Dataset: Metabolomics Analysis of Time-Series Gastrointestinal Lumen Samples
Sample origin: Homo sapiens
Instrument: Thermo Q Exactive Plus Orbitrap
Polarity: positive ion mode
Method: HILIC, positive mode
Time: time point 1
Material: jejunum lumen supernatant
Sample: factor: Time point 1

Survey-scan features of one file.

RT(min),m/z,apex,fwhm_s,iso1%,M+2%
12.89,134.118,3.2e5,89,-,-
12.90,139.123,1.1e6,11,-,-
12.91,122.097,1.1e6,11,-,-
12.91,75.100,9.5e5,1,-,-
12.92,60.045,9.9e5,4,-,-
12.92,92.037,1.6e5,2,-,-
12.93,111.092,1.2e6,4,-,-
12.94,122.097,1.2e6,2,-,-
12.94,214.109,3.0e5,15,-,-
12.94,214.068,2.3e5,13,-,-
12.95,125.987,2.9e5,19,-,-
12.96,102.128,1.3e6,4,-,-
12.96,214.031,5.9e5,8,-,-
12.96,95.049,4.7e5,2,-,-
12.96,118.066,2.1e6,2,13,-
12.96,142.004,1.9e5,4,-,-
12.97,210.198,1.9e5,82,-,-
12.97,84.081,1.6e5,20,-,-
12.98,83.061,5.7e5,3,-,-
12.98,214.150,5.0e5,4,-,-
12.98,214.958,1.7e5,3,-,-
12.98,118.087,1.3e6,4,-,-
12.98,88.112,6.1e5,4,-,-
12.98,78.042,1.6e5,15,-,-
13.00,90.092,1.4e6,4,-,-
13.01,102.128,1.2e6,2,-,-
13.02,214.148,6.4e5,5,-,-
13.03,95.049,5.4e5,7,-,-
13.04,60.045,8.9e5,3,-,-
13.04,83.061,5.7e5,4,-,-
13.04,80.948,3.1e5,15,-,-
13.05,77.039,2.1e6,30,-,-
13.05,90.092,1.2e6,2,-,-
13.05,214.150,4.4e5,3,-,-
13.06,198.177,1.8e5,13,-,-
13.07,111.092,1.3e6,7,-,-
13.07,102.128,1.2e6,3,-,-
13.07,158.030,1.5e5,2,-,-
13.08,114.092,5.6e5,2,8,-
13.08,78.042,1.4e5,9,-,-
13.10,83.061,5.8e5,3,-,-
13.10,214.033,6.5e5,4,-,-
13.11,60.045,9.6e5,2,-,-
13.11,135.102,5.4e5,42,-,-
13.11,198.177,1.6e5,2,-,-
13.11,101.079,5.4e5,22,-,-
13.11,80.948,2.9e5,5,-,-
13.12,139.123,1.1e6,10,-,-
13.13,102.128,1.1e6,2,-,-
13.13,214.148,6.7e5,4,-,-
13.13,114.092,5.5e5,1,-,-
13.13,100.078,1.6e5,3,-,-
13.13,167.155,5.0e5,105,-,-
13.13,214.958,1.5e5,4,-,-
13.14,214.954,1.5e5,2,-,-
13.14,213.232,1.3e5,2,-,-
13.15,111.092,1.2e6,5,-,-
13.15,214.031,6.1e5,4,-,-
13.15,141.139,4.1e5,27,-,-
13.16,102.128,1.1e6,6,-,-
13.16,88.112,5.8e5,5,-,-
13.16,142.948,1.7e5,58,-,-
13.17,60.045,8.5e5,2,-,-
13.17,114.111,2.0e5,38,-,-
13.18,214.032,6.9e5,25,11,-
13.19,142.004,2.1e5,4,-,-
13.19,214.064,1.4e5,2,-,-
13.20,100.078,1.4e5,2,-,-
13.20,214.035,5.5e5,2,-,-
13.21,214.113,2.2e5,6,-,-
13.21,139.123,9.9e5,3,-,-
13.21,90.092,9.2e5,3,-,-
13.21,83.061,6.5e5,6,-,-
13.22,111.092,1.2e6,3,-,-
13.23,101.079,4.9e5,8,-,-
13.23,80.948,3.5e5,7,-,-
13.23,198.177,2.0e5,6,-,-
13.23,60.045,8.8e5,5,3,-
13.24,114.092,4.9e5,1,-,-
13.25,61.040,3.1e5,11,-,-
13.25,214.029,2.7e5,3,-,-
13.26,142.004,2.0e5,5,-,-
13.27,118.087,1.4e6,6,-,-
13.27,102.128,1.1e6,8,-,-
13.27,90.092,8.5e5,2,-,-
13.27,214.035,5.1e5,4,-,-
13.27,164.931,1.3e5,8,-,-
13.28,214.064,1.5e5,3,-,-
13.28,88.112,6.0e5,13,-,-
13.28,213.228,1.4e5,5,-,-
13.28,214.958,1.4e5,4,-,-
13.29,122.097,1.3e6,21,-,-
13.29,139.123,1.0e6,8,-,-
13.29,159.970,1.4e5,6,-,-
13.29,196.181,1.4e5,10,-,-
13.29,100.112,2.2e5,27,-,-
13.29,214.113,1.8e5,2,-,-
13.30,114.092,5.4e5,4,-,-
13.30,214.149,6.8e5,19,-,-
13.30,214.116,1.5e5,3,-,-
13.31,77.039,1.9e6,6,-,-
13.31,111.092,1.3e6,5,-,-
13.31,60.045,8.6e5,3,3,-
13.31,214.068,1.8e5,8,-,-
13.32,214.145,5.4e5,4,-,-
13.32,119.069,2.7e5,33,-,-
13.32,111.092,1.1e6,3,-,-
13.33,214.036,4.9e5,2,-,-
13.33,142.004,1.7e5,2,-,-
13.34,114.092,5.3e5,2,-,-
13.34,90.977,2.2e5,61,-,-
13.35,198.177,1.8e5,3,-,-
13.36,60.045,8.1e5,2,-,-
13.37,111.092,1.2e6,5,-,-
13.37,82.945,1.5e5,33,-,-
13.37,83.061,6.5e5,4,-,-
13.37,78.042,1.7e5,13,-,-
13.38,214.036,4.5e5,4,-,-
13.40,60.045,9.9e5,7,-,-
13.40,80.948,4.0e5,9,-,-
13.40,118.087,1.2e6,5,-,-
13.41,114.092,5.5e5,5,7,-
13.43,139.123,9.4e5,3,-,-
13.43,75.100,7.2e5,1,-,-
13.43,61.040,3.0e5,10,-,-
13.43,83.061,6.9e5,6,-,-
13.43,214.145,5.5e5,3,-,-
13.43,214.030,4.8e5,4,-,-
13.43,158.030,1.8e5,3,-,-
13.45,111.092,1.1e6,2,-,-
13.45,95.049,4.4e5,3,-,-
13.45,214.113,1.4e5,10,-,-
13.46,114.092,5.3e5,2,-,-
13.47,118.087,1.1e6,1,-,-
13.47,88.112,4.4e5,1,-,-
13.48,77.039,2.0e6,12,7,-
13.48,111.092,1.0e6,1,-,-
13.48,80.948,4.0e5,5,-,-
13.49,88.112,5.1e5,5,-,-
13.50,118.087,1.1e6,2,-,-
13.50,111.092,1.1e6,2,-,-
13.50,139.123,9.6e5,13,-,-
13.50,75.100,6.8e5,3,-,-
13.50,114.092,4.8e5,7,-,-
13.50,198.177,2.0e5,6,-,-
13.50,182.166,1.5e5,22,-,-
13.51,95.049,5.0e5,4,-,-
13.52,118.087,1.1e6,2,-,-
13.52,80.948,4.2e5,2,-,-
13.52,82.945,1.5e5,5,-,-
13.53,118.087,1.0e6,2,-,-
13.53,60.045,9.4e5,4,3,-
13.53,95.049,4.8e5,4,-,-
13.53,90.092,3.9e5,1,-,-
13.55,111.092,1.1e6,6,-,-
13.55,141.959,2.9e5,19,-,-
13.56,80.948,4.5e5,4,-,-
13.56,118.087,1.1e6,5,-,-
13.56,88.112,4.6e5,2,-,-
13.57,102.128,8.8e5,5,-,-
13.57,214.151,4.2e5,2,-,-
13.58,75.100,6.2e5,4,-,-
13.58,383.401,1.7e5,6,-,-
13.59,83.061,7.3e5,12,-,-
13.59,61.040,2.9e5,3,-,-
13.59,198.177,1.6e5,3,-,-
13.59,214.148,6.2e5,13,-,-
13.60,90.092,3.5e5,1,-,-
13.60,100.079,1.4e5,5,-,-
13.61,88.112,4.9e5,6,-,-
13.61,114.092,4.7e5,10,-,-
13.61,84.081,3.1e5,18,-,-
13.61,61.040,2.7e5,1,-,-
13.62,60.045,9.6e5,5,-,-
13.62,214.035,5.6e5,3,-,-
13.62,90.092,3.3e5,1,-,-
13.62,196.181,1.4e5,20,-,-
13.64,111.092,1.0e6,4,-,-
13.64,102.128,7.4e5,2,-,-
13.64,100.078,1.6e5,6,-,-
13.65,214.145,5.9e5,3,-,-
13.65,214.030,5.1e5,2,-,-
13.66,118.087,9.3e5,2,-,-
13.66,102.128,7.6e5,1,-,-
13.66,139.123,7.4e5,3,-,-
13.67,77.039,1.8e6,6,9,-
13.67,158.030,1.6e5,4,-,-
13.68,214.116,1.6e5,3,-,-
13.68,214.034,6.2e5,7,-,-
13.69,95.049,4.9e5,3,-,-
13.69,115.123,3.5e5,19,-,-
13.70,102.128,7.8e5,3,-,-
13.70,60.045,9.7e5,4,-,-
13.71,198.177,1.9e5,3,-,-
13.71,214.953,1.4e5,2,-,-
13.71,118.087,9.1e5,4,-,-
13.71,139.123,6.6e5,1,-,-
13.72,111.092,9.9e5,2,-,-
13.72,101.079,5.1e5,10,-,-
13.72,214.071,2.2e5,4,-,-
13.72,60.045,9.8e5,2,-,-
13.72,78.042,1.4e5,5,-,-
13.74,111.092,1.0e6,1,-,-
13.74,84.081,4.2e5,7,-,-
13.75,102.128,7.4e5,2,-,-
13.75,88.112,4.6e5,11,-,-
13.75,198.190,1.8e5,3,-,-
13.76,111.092,9.4e5,3,-,-
13.76,95.049,4.5e5,4,-,-
13.76,80.948,4.5e5,6,-,-
13.76,214.151,3.9e5,4,-,-
13.76,215.105,1.4e5,4,-,-
13.77,139.123,6.3e5,2,-,-
13.77,80.948,4.5e5,3,-,-
13.78,214.036,4.4e5,2,-,-
13.78,60.045,1.1e6,4,-,-
13.78,214.029,2.1e5,2,-,-
13.78,113.108,1.3e6,6,-,-
13.79,79.021,2.3e5,14,-,-
13.79,142.004,2.1e5,17,-,-
13.80,100.078,1.5e5,7,-,-
13.80,78.042,1.3e5,2,-,-
13.80,83.061,7.9e5,7,-,-
13.80,139.123,6.5e5,2,-,-
13.80,75.100,4.6e5,2,-,-
13.80,111.092,9.4e5,2,-,-
13.80,198.177,2.1e5,2,-,-
13.81,198.190,2.0e5,2,-,-
13.82,80.948,4.2e5,1,-,-
13.82,60.045,1.1e6,1,-,-
13.82,214.150,5.1e5,2,-,-
13.83,114.092,4.2e5,4,-,-
13.84,60.045,9.5e5,2,-,-
13.84,214.064,1.5e5,8,-,-
13.84,102.128,7.5e5,8,-,-
13.84,214.068,1.9e5,3,-,-
13.85,95.049,4.0e5,2,6,-
13.85,139.123,6.4e5,15,-,-
13.85,74.098,2.0e5,2,-,-
13.86,214.151,3.3e5,2,-,-
13.86,197.168,2.2e5,1,-,-
13.86,196.178,1.4e5,16,-,-
13.87,60.045,9.8e5,1,-,-
13.88,214.116,1.5e5,5,-,-
13.88,100.078,1.3e5,4,-,-
13.88,95.049,4.6e5,3,-,-
13.88,214.036,4.6e5,2,8,-
13.88,84.081,5.7e5,7,-,-
13.88,135.102,5.1e5,29,-,-
13.89,231.122,1.7e5,1,-,-
13.89,92.037,2.6e5,1,-,-
13.90,80.948,4.8e5,1,-,-
13.90,198.190,1.8e5,1,-,-
13.90,75.100,5.0e5,4,-,-
13.90,80.050,1.7e5,34,-,-
13.90,78.042,1.5e5,7,-,-
13.90,158.031,1.4e5,1,-,-
13.91,101.079,5.5e5,11,-,-
13.91,214.116,1.4e5,9,-,-
13.91,72.081,8.6e5,3,-,-
13.91,84.081,6.9e5,2,-,-
13.91,102.128,6.4e5,3,-,-
13.92,214.144,3.7e5,2,-,-
13.92,198.177,1.9e5,5,-,-
13.93,80.948,4.3e5,2,-,-
13.93,114.092,4.2e5,3,-,-
13.93,214.151,4.0e5,2,-,-
13.93,111.092,8.8e5,3,-,-
13.94,84.081,6.5e5,1,-,-
13.94,214.068,1.7e5,8,-,-
13.94,77.039,2.1e6,19,7,-
13.95,113.108,1.0e6,3,-,-
13.95,80.948,4.4e5,1,-,-
13.96,214.033,6.8e5,5,14,-
13.96,79.021,1.9e5,2,-,-
13.97,102.128,6.7e5,4,-,-
13.97,383.401,2.2e5,6,-,-
13.97,214.100,1.2e6,6,10,-
13.97,83.061,8.3e5,7,-,-
13.97,118.087,7.4e5,6,4,-
13.97,214.030,5.0e5,2,18,-
13.97,80.948,4.6e5,4,-,-
13.97,115.123,3.1e5,4,-,-
13.97,82.945,2.0e5,49,-,-
13.97,196.179,1.4e5,1,-,-
13.97,84.081,7.4e5,3,-,-
13.97,88.112,3.7e5,6,-,-
13.99,214.147,6.9e5,7,11,4
13.99,142.004,2.1e5,4,-,-
13.99,158.030,1.9e5,5,-,-
13.99,100.078,1.6e5,5,-,-
13.99,214.958,1.5e5,6,-,-
13.99,213.227,1.4e5,4,-,-
14.00,83.061,8.7e5,2,-,-
14.00,198.190,2.2e5,4,-,-
14.00,111.092,7.4e5,6,-,-
14.00,79.021,1.8e5,3,-,-
14.00,78.042,1.7e5,7,-,-
14.01,72.081,7.3e5,3,-,-
14.01,84.081,8.7e5,1,-,-
14.01,113.108,8.3e5,3,-,-
14.01,142.004,1.8e5,3,-,-
14.02,61.040,3.3e5,24,-,-
14.02,60.045,1.2e6,6,-,-
14.03,135.102,5.5e5,8,5,-
14.03,75.100,4.2e5,3,-,-
14.03,88.112,3.4e5,5,-,-
14.03,198.177,2.3e5,3,-,-
14.03,72.081,6.6e5,6,-,-
14.03,101.079,5.0e5,4,-,-
14.03,214.150,4.7e5,1,-,-
14.04,60.045,1.2e6,1,-,-
14.05,84.081,9.1e5,2,-,-
14.05,135.102,5.6e5,1,-,-
14.05,142.004,1.9e5,5,-,-
14.06,60.045,1.2e6,1,-,-
14.06,102.128,5.9e5,2,-,-
14.06,214.030,4.5e5,1,-,-
14.07,158.030,1.5e5,2,-,-
14.07,60.045,1.1e6,1,-,-
14.07,113.108,8.8e5,2,-,-
14.07,214.068,1.6e5,2,-,-
14.07,83.061,9.7e5,5,-,-
14.07,115.123,3.0e5,11,-,-
14.07,61.040,2.7e5,4,-,-
14.07,383.401,1.6e5,4,-,-
14.07,196.179,1.4e5,17,-,-
14.08,60.045,1.1e6,1,-,-
14.09,214.030,5.2e5,2,-,-
14.09,111.092,6.8e5,1,-,-
14.09,135.102,5.6e5,5,5,-
14.09,214.036,3.4e5,1,-,-
14.10,60.045,1.1e6,1,-,-
14.10,84.081,1.1e6,2,-,-
14.10,102.128,5.4e5,2,-,-
14.10,198.177,2.1e5,14,-,-
14.11,214.071,2.8e5,5,-,-
14.11,142.159,2.1e5,85,-,-
14.11,111.092,7.4e5,9,-,-
14.11,214.146,6.5e5,4,-,-
14.11,139.123,4.3e5,7,-,-
14.12,105.045,2.2e5,30,-,-
14.12,214.033,6.9e5,13,-,-
14.14,72.081,5.6e5,1,-,-
14.14,88.112,3.1e5,30,-,-
14.14,60.045,1.3e6,3,-,-
14.14,78.042,1.6e5,11,-,-
14.15,214.150,6.1e5,3,-,-
14.15,84.081,1.2e6,4,-,-
14.16,102.128,5.7e5,4,-,-
14.16,61.040,2.7e5,6,-,-
14.16,75.100,4.1e5,4,-,-
14.17,72.081,6.0e5,2,-,-
14.17,196.174,3.5e5,2,-,-
14.17,231.122,2.0e5,2,-,-
14.17,100.078,1.7e5,4,-,-
14.17,77.039,2.0e6,16,-,-
14.18,214.149,6.2e5,2,-,-
14.18,60.045,1.5e6,1,-,-
14.18,84.081,1.3e6,1,-,-
14.18,89.079,2.0e5,70,-,-
14.18,214.116,1.3e5,3,-,-
14.19,101.079,5.6e5,9,-,-
14.19,74.098,1.6e5,7,-,-
14.19,102.128,5.6e5,3,-,-
14.20,214.037,3.4e5,3,-,-
14.21,142.004,2.0e5,4,-,-
14.21,214.031,5.9e5,3,-,-
14.22,83.061,9.2e5,3,-,-
14.23,84.081,1.4e6,4,-,-
14.23,102.128,5.2e5,3,-,-
14.24,214.113,1.9e5,5,-,-
14.24,214.064,1.4e5,9,-,-
14.25,214.146,6.6e5,4,10,-
14.25,80.948,3.9e5,5,-,-
14.25,214.037,2.8e5,2,-,-
14.25,115.123,2.4e5,4,-,-
14.26,214.033,6.7e5,6,-,-
14.27,84.081,1.7e6,2,-,-
14.27,111.092,6.4e5,2,-,-
14.27,100.078,1.4e5,2,-,-
14.28,77.039,1.9e6,2,7,-
14.28,142.004,1.9e5,2,-,-
14.28,214.071,3.1e5,9,-,-
14.29,83.061,9.7e5,5,-,-
14.29,92.037,4.1e5,8,-,-
14.29,197.168,1.9e5,1,-,-
14.29,196.180,1.6e5,20,-,-
14.30,102.128,5.2e5,4,-,-
14.30,123.100,1.9e5,52,-,-
14.31,60.045,1.5e6,8,-,-
14.31,80.050,2.3e5,20,-,-
14.31,95.049,4.5e5,8,-,-
14.32,60.045,1.3e6,1,-,-
14.32,111.092,6.0e5,3,-,-
14.33,77.039,1.8e6,5,7,-
14.33,214.032,6.5e5,5,-,-
14.33,214.109,3.1e5,4,-,-
14.34,60.045,1.6e6,2,-,-
14.34,101.079,5.8e5,9,-,-
